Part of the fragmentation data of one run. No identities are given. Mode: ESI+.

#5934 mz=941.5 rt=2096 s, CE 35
[
597.4, int 65
615.1, int 55
616.0, int 78
778.7, int 42
796.2, int 76
816.3, int 75
857.6, int 55
878.8, int 43
898.6, int 54
914.1, int 75
917.8, int 66
923.4, int 100
924.3, int 60
934.0, int 66
]

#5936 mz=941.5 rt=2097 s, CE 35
[
421.5, int 33
453.1, int 32
512.4, int 37
599.6, int 44
616.4, int 39
621.5, int 29
714.5, int 33
757.6, int 40
803.5, int 31
893.3, int 100
911.5, int 42
921.5, int 81
925.4, int 96
934.1, int 89
]

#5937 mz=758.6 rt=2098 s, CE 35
[
478.8, int 7
496.6, int 10
502.5, int 19
579.1, int 4
596.3, int 6
615.4, int 7
617.5, int 21
618.5, int 9
661.6, int 5
699.8, int 4
715.4, int 100
716.4, int 31
740.3, int 5
741.5, int 12
]

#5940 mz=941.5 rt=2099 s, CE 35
[
368.5, int 50
439.9, int 70
615.1, int 98
616.1, int 83
696.6, int 54
731.7, int 55
742.7, int 75
764.6, int 58
795.6, int 73
796.4, int 78
857.9, int 99
895.4, int 73
923.3, int 100
924.3, int 56
]

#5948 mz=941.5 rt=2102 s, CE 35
[
422.3, int 44
466.9, int 42
529.4, int 78
598.3, int 93
669.4, int 49
779.9, int 57
796.3, int 85
816.4, int 94
891.9, int 49
895.9, int 59
896.6, int 53
898.6, int 44
914.9, int 71
923.8, int 100
]

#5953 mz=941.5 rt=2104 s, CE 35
[
306.0, int 34
439.2, int 44
583.5, int 25
760.7, int 56
795.0, int 41
809.4, int 27
840.9, int 41
869.5, int 29
870.7, int 33
894.8, int 32
895.5, int 100
904.2, int 29
923.0, int 44
929.8, int 56
]

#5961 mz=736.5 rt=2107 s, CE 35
[
595.5, int 100
]

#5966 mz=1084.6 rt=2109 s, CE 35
[
309.4, int 30
421.6, int 26
493.5, int 41
718.6, int 31
777.2, int 45
828.6, int 51
840.7, int 100
933.6, int 46
964.2, int 46
998.9, int 28
1020.5, int 62
1021.5, int 50
1048.0, int 24
1066.6, int 27
]

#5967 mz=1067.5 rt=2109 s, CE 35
[
478.3, int 16
676.5, int 21
835.8, int 34
891.6, int 35
904.6, int 15
967.1, int 29
982.5, int 57
991.6, int 11
1003.4, int 12
1004.5, int 17
1017.5, int 15
1021.1, int 10
1023.1, int 100
1049.6, int 20
]

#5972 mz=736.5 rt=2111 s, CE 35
[
595.5, int 100
]

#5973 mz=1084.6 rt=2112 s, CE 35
[
399.4, int 55
511.1, int 46
582.6, int 19
643.9, int 26
729.3, int 34
768.5, int 49
794.2, int 43
939.4, int 38
948.5, int 100
985.1, int 38
999.4, int 66
1012.4, int 60
1021.4, int 62
1066.2, int 91
]

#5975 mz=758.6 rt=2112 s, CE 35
[
478.7, int 29
502.3, int 54
602.7, int 33
615.7, int 59
617.0, int 36
617.6, int 68
618.5, int 44
689.1, int 30
715.4, int 100
716.5, int 66
733.9, int 35
739.4, int 80
740.4, int 33
741.4, int 34
]

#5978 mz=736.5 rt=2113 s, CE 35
[
595.5, int 100
]

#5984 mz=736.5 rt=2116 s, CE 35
[
595.5, int 100
]

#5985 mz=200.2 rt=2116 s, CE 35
[
74.0, int 100
75.0, int 59
99.9, int 32
101.0, int 30
117.1, int 6
118.1, int 6
158.9, int 15
182.1, int 14
183.0, int 3
191.1, int 9
]

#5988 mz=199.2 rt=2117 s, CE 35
[
71.9, int 4
74.0, int 100
75.0, int 62
100.0, int 35
101.1, int 25
117.2, int 5
118.1, int 7
159.0, int 14
182.1, int 12
183.2, int 2
191.0, int 11
]

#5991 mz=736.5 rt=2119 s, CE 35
[
595.4, int 100
]

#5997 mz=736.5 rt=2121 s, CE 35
[
595.5, int 100
]

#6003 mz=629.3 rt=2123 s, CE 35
[
457.4, int 7
458.3, int 19
488.2, int 5
489.3, int 71
490.3, int 44
579.3, int 12
597.3, int 100
611.4, int 24
]

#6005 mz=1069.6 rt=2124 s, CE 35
[
405.4, int 12
423.5, int 44
567.0, int 52
581.4, int 45
585.0, int 25
599.2, int 8
725.1, int 100
730.5, int 8
731.2, int 22
742.2, int 17
743.0, int 79
760.9, int 28
906.9, int 18
923.0, int 55
]

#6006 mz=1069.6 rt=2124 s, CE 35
[
391.3, int 22
446.3, int 42
488.3, int 30
496.6, int 20
508.4, int 27
539.5, int 34
779.4, int 38
900.1, int 24
908.5, int 32
924.2, int 46
968.9, int 37
985.5, int 75
1007.0, int 100
1022.1, int 39
]

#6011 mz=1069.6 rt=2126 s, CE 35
[
405.5, int 8
423.4, int 43
567.1, int 41
581.3, int 33
585.2, int 19
599.3, int 10
725.1, int 100
731.2, int 21
742.4, int 18
743.1, int 63
760.8, int 19
907.2, int 15
922.4, int 13
923.1, int 34
]

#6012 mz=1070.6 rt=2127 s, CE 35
[
424.6, int 46
491.1, int 29
580.5, int 29
725.3, int 100
731.2, int 50
742.9, int 47
819.0, int 48
883.7, int 54
994.7, int 37
996.9, int 30
1010.6, int 29
1015.2, int 31
1020.1, int 37
1051.8, int 68
]

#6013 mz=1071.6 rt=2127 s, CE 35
[
449.6, int 26
565.7, int 69
568.0, int 40
665.5, int 31
745.6, int 87
773.4, int 66
869.1, int 100
873.6, int 37
884.5, int 25
892.0, int 55
909.5, int 27
983.9, int 63
1035.5, int 32
1053.5, int 28
]

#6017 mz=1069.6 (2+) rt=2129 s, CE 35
[
405.3, int 9
423.4, int 41
441.3, int 10
567.0, int 49
581.5, int 31
585.0, int 26
725.1, int 100
731.3, int 20
742.1, int 7
743.0, int 80
760.8, int 20
889.0, int 9
906.9, int 14
923.0, int 46
]

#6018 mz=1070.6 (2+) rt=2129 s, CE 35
[
423.5, int 47
567.1, int 84
581.4, int 35
599.5, int 56
617.2, int 58
725.2, int 90
742.9, int 51
760.7, int 51
761.3, int 38
923.2, int 100
941.6, int 64
981.2, int 34
984.4, int 40
1183.3, int 73
]

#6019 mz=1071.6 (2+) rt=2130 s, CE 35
[
511.8, int 22
676.7, int 49
699.7, int 32
717.0, int 37
731.3, int 35
738.0, int 35
909.7, int 57
942.3, int 68
1027.8, int 34
1053.4, int 100
1815.2, int 99
]

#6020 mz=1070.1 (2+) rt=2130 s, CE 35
[
549.5, int 50
581.7, int 45
603.2, int 38
604.6, int 36
683.4, int 36
742.9, int 100
760.7, int 32
904.6, int 41
922.3, int 58
931.5, int 51
1015.4, int 52
1023.4, int 44
1051.1, int 80
1052.0, int 43
]

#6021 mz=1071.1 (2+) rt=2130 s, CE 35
[
405.6, int 49
568.2, int 79
600.4, int 35
725.1, int 47
726.3, int 100
743.4, int 53
834.5, int 30
907.2, int 33
908.2, int 41
922.5, int 28
943.2, int 26
1051.7, int 39
1054.7, int 53
1058.9, int 62
]

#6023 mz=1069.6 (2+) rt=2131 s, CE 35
[
423.4, int 36
566.5, int 7
567.2, int 36
581.5, int 34
585.1, int 21
725.1, int 100
731.2, int 28
742.3, int 6
743.0, int 72
760.9, int 24
889.0, int 8
907.0, int 13
922.2, int 10
923.1, int 45
]

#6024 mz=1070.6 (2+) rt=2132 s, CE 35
[
423.2, int 32
496.8, int 34
567.0, int 67
581.1, int 38
584.6, int 24
585.4, int 25
725.3, int 100
742.5, int 29
743.2, int 86
894.1, int 18
922.5, int 19
923.5, int 37
1208.1, int 52
1344.8, int 22
]

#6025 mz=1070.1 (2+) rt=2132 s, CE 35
[
404.4, int 40
549.1, int 49
581.7, int 100
583.4, int 62
724.9, int 72
743.0, int 35
743.6, int 45
759.6, int 40
762.4, int 47
828.7, int 36
896.3, int 60
1009.8, int 34
1052.1, int 39
1244.6, int 66
]

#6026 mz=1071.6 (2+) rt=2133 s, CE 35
[
372.4, int 100
496.7, int 43
555.6, int 98
691.4, int 88
739.6, int 28
1271.6, int 90
]

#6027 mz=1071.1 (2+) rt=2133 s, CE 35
[
424.3, int 38
496.6, int 43
566.8, int 60
567.9, int 47
582.3, int 37
599.2, int 35
714.6, int 39
724.8, int 27
725.5, int 62
726.4, int 44
744.2, int 100
888.5, int 30
890.4, int 44
924.1, int 32
]

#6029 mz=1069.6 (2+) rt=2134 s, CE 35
[
405.5, int 10
423.4, int 49
566.4, int 11
567.2, int 47
581.3, int 43
584.6, int 14
585.3, int 14
725.2, int 100
731.0, int 23
743.0, int 79
761.0, int 28
907.2, int 16
922.5, int 17
923.1, int 45
]

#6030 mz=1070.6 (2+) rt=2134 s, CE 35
[
423.4, int 100
548.9, int 37
599.1, int 61
614.6, int 47
646.3, int 26
724.7, int 56
725.4, int 38
731.2, int 69
743.2, int 48
755.3, int 31
881.0, int 26
1033.7, int 57
1307.8, int 25
1950.6, int 30
]

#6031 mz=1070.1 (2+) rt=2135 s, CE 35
[
353.3, int 18
423.7, int 47
567.4, int 12
569.2, int 13
581.7, int 50
599.7, int 37
725.1, int 100
730.8, int 12
743.3, int 28
922.9, int 18
923.7, int 55
984.6, int 12
1026.8, int 21
1051.3, int 15
]

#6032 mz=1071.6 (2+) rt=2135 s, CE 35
[
469.5, int 32
547.6, int 78
729.6, int 47
773.7, int 57
815.4, int 32
829.5, int 56
869.7, int 35
995.8, int 100
1026.0, int 85
1053.9, int 35
]

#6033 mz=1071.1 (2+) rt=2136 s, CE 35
[
423.4, int 31
424.6, int 41
567.2, int 30
568.2, int 44
586.2, int 15
725.3, int 32
726.2, int 85
731.4, int 20
744.3, int 22
760.9, int 26
908.3, int 43
924.0, int 100
998.2, int 17
1052.7, int 16
]

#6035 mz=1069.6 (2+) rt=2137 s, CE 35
[
405.5, int 9
423.4, int 48
566.3, int 8
567.2, int 48
581.5, int 40
585.1, int 26
599.4, int 8
724.5, int 9
725.2, int 100
731.1, int 23
742.9, int 87
761.1, int 24
907.1, int 15
923.1, int 79
]

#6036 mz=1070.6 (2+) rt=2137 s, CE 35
[
423.4, int 17
566.9, int 60
581.5, int 40
585.1, int 33
632.6, int 17
725.3, int 44
726.0, int 18
743.0, int 50
889.3, int 21
923.1, int 100
982.9, int 24
994.3, int 26
1051.1, int 25
1051.8, int 18
]

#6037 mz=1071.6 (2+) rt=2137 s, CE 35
[
351.4, int 16
496.1, int 11
693.9, int 16
748.5, int 14
894.6, int 44
896.2, int 29
897.2, int 26
908.5, int 14
915.4, int 13
954.0, int 14
1027.7, int 17
1051.7, int 69
1291.8, int 100
1533.7, int 28
]

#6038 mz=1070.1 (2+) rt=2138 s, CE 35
[
423.4, int 24
461.1, int 14
581.5, int 48
617.6, int 44
725.1, int 71
731.2, int 16
737.0, int 19
743.1, int 29
785.8, int 22
907.4, int 67
923.0, int 100
924.0, int 31
953.9, int 24
1051.7, int 56
]

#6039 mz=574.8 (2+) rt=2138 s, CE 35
[
263.3, int 8
312.3, int 4
319.5, int 4
327.0, int 4
475.7, int 4
487.2, int 7
498.2, int 4
518.1, int 4
522.2, int 4
542.2, int 12
554.2, int 100
556.5, int 16
557.5, int 14
574.6, int 10
]

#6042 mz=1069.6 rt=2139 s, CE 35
[
423.4, int 29
567.1, int 31
581.6, int 19
584.8, int 17
713.0, int 7
725.2, int 56
730.6, int 8
731.2, int 15
742.8, int 41
743.6, int 8
760.9, int 16
922.5, int 8
923.2, int 100
1051.2, int 8
]

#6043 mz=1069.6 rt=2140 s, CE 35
[
420.2, int 24
496.8, int 69
647.4, int 5
655.5, int 10
731.4, int 51
793.7, int 20
925.3, int 100
932.1, int 13
1027.9, int 98
1051.3, int 46
1053.5, int 23
]

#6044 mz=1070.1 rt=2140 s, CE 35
[
325.4, int 14
365.7, int 9
423.2, int 51
508.3, int 10
567.0, int 100
581.4, int 68
599.3, int 24
617.4, int 9
725.1, int 49
730.9, int 25
742.9, int 82
760.8, int 31
923.1, int 89
993.8, int 13
]

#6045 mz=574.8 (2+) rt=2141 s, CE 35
[
245.4, int 6
263.3, int 14
297.4, int 4
319.6, int 6
433.5, int 6
442.6, int 4
445.2, int 4
484.8, int 4
489.0, int 4
529.4, int 4
554.4, int 100
555.8, int 5
557.4, int 8
569.0, int 5
]

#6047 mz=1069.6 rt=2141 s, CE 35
[
405.4, int 6
423.4, int 29
441.4, int 6
566.4, int 5
567.0, int 28
581.4, int 24
585.0, int 12
599.3, int 4
725.1, int 61
731.0, int 12
743.1, int 31
760.9, int 8
907.3, int 4
923.0, int 100
]

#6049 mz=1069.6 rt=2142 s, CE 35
[
913.5, int 100
1053.8, int 93
]

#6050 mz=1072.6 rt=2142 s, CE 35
[
635.7, int 74
846.5, int 74
921.9, int 55
1036.9, int 100
]

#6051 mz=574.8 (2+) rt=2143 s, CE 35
[
245.4, int 2
312.9, int 3
319.1, int 2
372.4, int 2
477.3, int 3
479.0, int 3
500.2, int 3
509.4, int 5
528.5, int 2
551.0, int 3
554.4, int 100
555.9, int 5
556.7, int 3
557.5, int 6
]

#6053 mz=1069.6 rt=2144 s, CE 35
[
405.5, int 7
423.4, int 30
441.3, int 5
567.0, int 34
581.5, int 24
585.1, int 14
725.1, int 55
731.1, int 10
742.3, int 4
743.0, int 27
760.5, int 6
761.3, int 6
907.3, int 5
923.0, int 100
]

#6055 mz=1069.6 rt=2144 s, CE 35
[
496.6, int 100
688.6, int 40
777.5, int 28
785.8, int 20
817.6, int 28
925.2, int 56
1053.7, int 49
]

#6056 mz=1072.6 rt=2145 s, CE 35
[
921.8, int 100
]

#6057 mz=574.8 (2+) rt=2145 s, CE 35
[
263.3, int 2
313.4, int 2
317.4, int 4
318.3, int 3
319.5, int 3
347.4, int 4
517.8, int 2
518.8, int 6
531.6, int 2
539.2, int 4
554.3, int 100
556.2, int 4
557.4, int 5
574.6, int 9
]

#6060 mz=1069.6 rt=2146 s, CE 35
[
423.4, int 27
441.5, int 7
549.0, int 10
567.1, int 26
581.4, int 20
585.1, int 9
725.2, int 53
731.1, int 17
742.2, int 8
742.9, int 26
760.6, int 8
893.2, int 6
907.1, int 11
923.1, int 100
]

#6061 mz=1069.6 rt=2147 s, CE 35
[
905.8, int 44
1025.6, int 100
]

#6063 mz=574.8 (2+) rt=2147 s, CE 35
[
262.3, int 5
263.4, int 7
313.5, int 4
319.1, int 5
416.3, int 4
428.5, int 4
436.3, int 8
528.3, int 4
544.6, int 5
554.4, int 100
556.4, int 7
557.4, int 4
564.7, int 9
565.6, int 4
]

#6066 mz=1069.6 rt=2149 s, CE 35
[
405.6, int 6
423.4, int 22
566.9, int 34
581.3, int 31
584.9, int 12
598.9, int 6
725.1, int 77
731.1, int 14
742.9, int 38
760.6, int 11
888.9, int 8
907.2, int 13
922.5, int 7
923.1, int 100
]

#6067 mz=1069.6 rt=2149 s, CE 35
[
328.2, int 100
497.6, int 53
568.1, int 23
793.4, int 58
]

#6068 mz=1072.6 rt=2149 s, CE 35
[
450.5, int 100
]

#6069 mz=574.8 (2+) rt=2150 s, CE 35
[
213.1, int 4
255.3, int 5
262.4, int 5
283.2, int 5
319.3, int 5
364.6, int 6
369.2, int 7
498.2, int 4
517.6, int 5
554.4, int 100
556.2, int 6
557.6, int 6
561.4, int 5
574.5, int 16
]

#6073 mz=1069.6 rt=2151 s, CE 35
[
565.6, int 73
655.4, int 100
751.3, int 63
861.3, int 50
942.5, int 75
1053.4, int 75
]

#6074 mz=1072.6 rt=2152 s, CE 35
[
1055.1, int 100
]

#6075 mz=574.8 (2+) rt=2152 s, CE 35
[
175.3, int 5
237.3, int 5
244.3, int 4
263.3, int 6
291.1, int 8
318.6, int 10
319.4, int 5
329.2, int 4
417.1, int 3
468.6, int 5
528.6, int 4
554.5, int 100
557.6, int 7
574.8, int 6
]

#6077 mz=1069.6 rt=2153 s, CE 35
[
405.4, int 7
423.4, int 30
549.3, int 6
567.0, int 33
581.4, int 24
585.1, int 13
599.2, int 5
725.1, int 57
731.2, int 11
742.9, int 32
760.4, int 4
761.1, int 5
907.1, int 4
923.0, int 100
]

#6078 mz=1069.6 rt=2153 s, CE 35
[
423.5, int 22
424.2, int 7
566.8, int 25
581.2, int 27
725.1, int 46
742.7, int 37
743.5, int 15
906.9, int 11
923.0, int 100
924.1, int 21
948.7, int 7
1050.8, int 8
1051.5, int 9
1052.8, int 8
]

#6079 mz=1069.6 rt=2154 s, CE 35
[
405.4, int 14
419.6, int 33
496.6, int 42
871.5, int 27
885.5, int 35
909.7, int 78
942.9, int 100
985.6, int 69
1053.7, int 15
]

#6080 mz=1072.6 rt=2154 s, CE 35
[
547.6, int 32
552.1, int 57
748.1, int 18
1012.8, int 100
]

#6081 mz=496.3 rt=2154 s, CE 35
[
184.1, int 31
478.4, int 100
]

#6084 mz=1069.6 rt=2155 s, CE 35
[
405.4, int 13
423.4, int 50
548.9, int 6
566.9, int 21
581.0, int 13
581.6, int 8
585.4, int 7
725.2, int 54
731.2, int 10
742.8, int 52
889.3, int 6
923.0, int 100
923.8, int 7
1051.0, int 7
]

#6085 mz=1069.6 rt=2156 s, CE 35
[
309.3, int 4
665.7, int 19
705.5, int 8
844.4, int 10
987.9, int 18
998.6, int 11
1025.8, int 35
1053.4, int 100
1054.5, int 20
]

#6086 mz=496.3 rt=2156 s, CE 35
[
184.1, int 27
478.4, int 100
]

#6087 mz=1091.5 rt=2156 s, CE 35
[
331.2, int 20
349.3, int 4
391.4, int 3
415.2, int 24
427.2, int 11
445.3, int 32
489.3, int 23
507.2, int 100
525.3, int 3
607.4, int 4
783.5, int 12
945.5, int 53
957.5, int 5
991.6, int 18
]

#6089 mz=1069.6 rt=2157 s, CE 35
[
405.5, int 7
423.4, int 30
441.2, int 7
567.0, int 32
581.3, int 28
585.0, int 10
599.2, int 7
725.1, int 59
731.2, int 13
742.9, int 34
760.4, int 4
761.2, int 6
907.0, int 7
923.1, int 100
]

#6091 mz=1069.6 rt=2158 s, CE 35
[
497.4, int 53
516.7, int 17
593.3, int 100
878.4, int 31
909.6, int 9
927.3, int 92
942.9, int 42
1010.1, int 22
1034.9, int 29
]

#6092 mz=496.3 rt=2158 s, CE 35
[
184.1, int 32
478.5, int 100
]

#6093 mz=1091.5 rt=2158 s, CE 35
[
331.2, int 22
361.2, int 2
391.3, int 5
415.3, int 23
427.4, int 16
445.4, int 37
489.2, int 21
507.2, int 100
525.4, int 4
607.5, int 3
783.5, int 18
945.6, int 62
957.6, int 4
991.7, int 20
]

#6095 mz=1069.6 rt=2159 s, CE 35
[
405.5, int 6
423.5, int 27
567.1, int 28
581.4, int 26
584.6, int 5
585.3, int 8
599.5, int 4
724.6, int 7
725.2, int 47
731.2, int 12
742.9, int 32
760.8, int 9
907.1, int 5
923.1, int 100
]

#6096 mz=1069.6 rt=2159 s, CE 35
[
423.4, int 33
441.2, int 21
566.8, int 48
567.4, int 26
581.4, int 71
584.4, int 31
675.4, int 18
725.1, int 47
726.5, int 19
731.2, int 29
742.7, int 38
923.0, int 100
924.0, int 24
1051.6, int 19
]

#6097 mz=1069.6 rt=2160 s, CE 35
[
486.4, int 38
597.8, int 16
599.2, int 16
614.9, int 50
631.3, int 32
639.4, int 27
761.8, int 100
839.5, int 45
885.7, int 74
888.1, int 27
924.4, int 24
1027.1, int 41
]

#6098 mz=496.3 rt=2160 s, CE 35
[
184.0, int 31
478.4, int 100
]

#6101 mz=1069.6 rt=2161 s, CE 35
[
405.4, int 6
423.4, int 29
441.2, int 4
567.1, int 31
581.4, int 27
584.4, int 4
585.2, int 8
599.3, int 5
725.1, int 51
731.0, int 12
742.9, int 32
760.5, int 5
907.1, int 5
923.0, int 100
]

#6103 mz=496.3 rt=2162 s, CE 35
[
184.1, int 32
478.4, int 100
]

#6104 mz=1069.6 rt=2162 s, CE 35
[
422.7, int 16
423.8, int 15
727.3, int 39
747.6, int 4
802.5, int 16
804.4, int 47
843.8, int 25
885.5, int 13
891.9, int 23
909.8, int 7
916.6, int 7
1027.7, int 100
1035.2, int 10
1053.3, int 14
]

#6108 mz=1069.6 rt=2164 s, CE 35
[
327.4, int 56
423.5, int 96
567.0, int 35
725.4, int 89
726.1, int 29
922.8, int 37
924.0, int 65
983.4, int 46
1015.5, int 37
1025.4, int 38
1026.5, int 85
1043.7, int 56
1052.0, int 97
1052.6, int 100
]

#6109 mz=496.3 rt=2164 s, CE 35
[
184.1, int 29
478.4, int 100
]

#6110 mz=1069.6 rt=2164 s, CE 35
[
473.4, int 24
496.1, int 26
569.2, int 23
614.2, int 47
744.4, int 50
801.7, int 23
884.6, int 42
909.4, int 35
985.3, int 33
1005.1, int 37
1025.5, int 54
1027.4, int 100
1040.2, int 38
1043.4, int 31
]

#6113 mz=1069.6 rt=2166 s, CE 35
[
405.5, int 8
423.4, int 31
441.3, int 5
567.0, int 35
581.4, int 32
585.0, int 15
599.3, int 6
725.1, int 66
731.0, int 16
743.0, int 33
760.9, int 10
907.3, int 4
922.4, int 9
923.2, int 100
]

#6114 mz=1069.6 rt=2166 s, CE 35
[
535.3, int 44
609.6, int 72
626.4, int 59
725.0, int 31
774.2, int 69
859.5, int 42
869.7, int 45
907.9, int 63
908.6, int 29
926.5, int 48
985.3, int 38
997.0, int 100
1025.7, int 66
1052.3, int 58
]

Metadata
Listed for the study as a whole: Medicago truncatula, blank sample
MS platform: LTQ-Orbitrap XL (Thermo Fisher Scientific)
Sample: tissue: shoot; treatment: 34S-labeled; organism: Medicago truncatula; cultivar: Jemalong A17
Data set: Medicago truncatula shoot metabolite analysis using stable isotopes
